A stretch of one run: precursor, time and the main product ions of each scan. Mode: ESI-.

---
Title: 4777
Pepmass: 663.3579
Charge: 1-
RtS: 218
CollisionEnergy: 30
mz_values: [95.0505,110.0141,301.2175]
intensity_values: [29.8,29.0,100.0]

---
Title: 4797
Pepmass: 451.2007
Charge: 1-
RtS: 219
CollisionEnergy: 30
mz_values: [56.9089,59.0138,219.0523,391.1800,394.1517,407.3506]
intensity_values: [25.8,44.2,100.0,46.1,26.0,43.1]

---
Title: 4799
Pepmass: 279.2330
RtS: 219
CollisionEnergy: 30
mz_values: [200.1068,279.2331]
intensity_values: [7.0,100.0]

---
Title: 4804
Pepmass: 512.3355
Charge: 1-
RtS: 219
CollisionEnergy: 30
mz_values: [61.9888,140.0128,148.1557,182.9701,261.8488,353.0400,428.0699,495.1175,496.1402,512.3353]
intensity_values: [34.9,38.3,29.2,34.9,28.1,61.7,32.7,87.3,33.7,100.0]

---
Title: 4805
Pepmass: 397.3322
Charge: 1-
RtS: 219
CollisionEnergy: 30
mz_values: [59.0138,61.9739,87.0089,148.1682,160.1952,301.2195,339.2881,379.3228,397.3363]
intensity_values: [17.2,11.3,12.6,11.5,9.8,18.8,21.3,13.3,100.0]

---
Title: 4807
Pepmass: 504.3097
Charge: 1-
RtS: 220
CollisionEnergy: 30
mz_values: [59.0138,61.9883,125.9008,307.2643]
intensity_values: [17.5,22.5,15.3,100.0]

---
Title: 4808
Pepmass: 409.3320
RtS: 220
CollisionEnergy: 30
mz_values: [54.0268,58.3885,123.2757,365.3461,409.3351]
intensity_values: [10.4,9.8,10.8,20.9,100.0]

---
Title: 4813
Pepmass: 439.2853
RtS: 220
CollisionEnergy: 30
mz_values: [192.9024,208.7965,215.1717,381.3388,395.2943,439.2843]
intensity_values: [17.3,17.9,20.6,35.1,21.1,100.0]

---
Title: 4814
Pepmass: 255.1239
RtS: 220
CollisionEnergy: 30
mz_values: [255.1247,255.1620,255.1978,255.2326,255.2595]
intensity_values: [0.7,0.8,8.5,100.0,1.7]

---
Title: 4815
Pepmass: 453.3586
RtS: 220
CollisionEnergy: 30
mz_values: [59.0139,176.1833,189.1630,263.0932,355.2855,365.3918,395.3155,453.3545]
intensity_values: [25.3,17.0,16.5,17.8,14.9,16.1,21.2,100.0]

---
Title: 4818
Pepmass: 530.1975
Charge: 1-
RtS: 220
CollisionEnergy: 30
mz_values: [59.0139,61.9885,165.9862,292.8563,359.1842,369.0522]
intensity_values: [100.0,46.0,32.6,31.0,32.1,32.0]

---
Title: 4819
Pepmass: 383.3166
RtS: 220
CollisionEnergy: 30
mz_values: [59.0139,61.9885,172.0429,244.7574,257.2281,301.2172,301.2566,339.2350]
intensity_values: [16.7,7.0,6.2,5.8,24.5,100.0,8.3,6.7]

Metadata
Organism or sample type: Caenorhabditis elegans
Mass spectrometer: Thermo Orbitrap ID-X Tribrid
Preparation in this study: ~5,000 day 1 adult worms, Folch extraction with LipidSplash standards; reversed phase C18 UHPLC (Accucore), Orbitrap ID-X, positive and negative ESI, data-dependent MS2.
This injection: method: negative mode lipidomics, C18; time: day 1 adult; genotype: osm-8(dr170) mutant; medium: NGM plates with OP50, 51 mM NaCl; material: whole worms (day 1 adults)
Study: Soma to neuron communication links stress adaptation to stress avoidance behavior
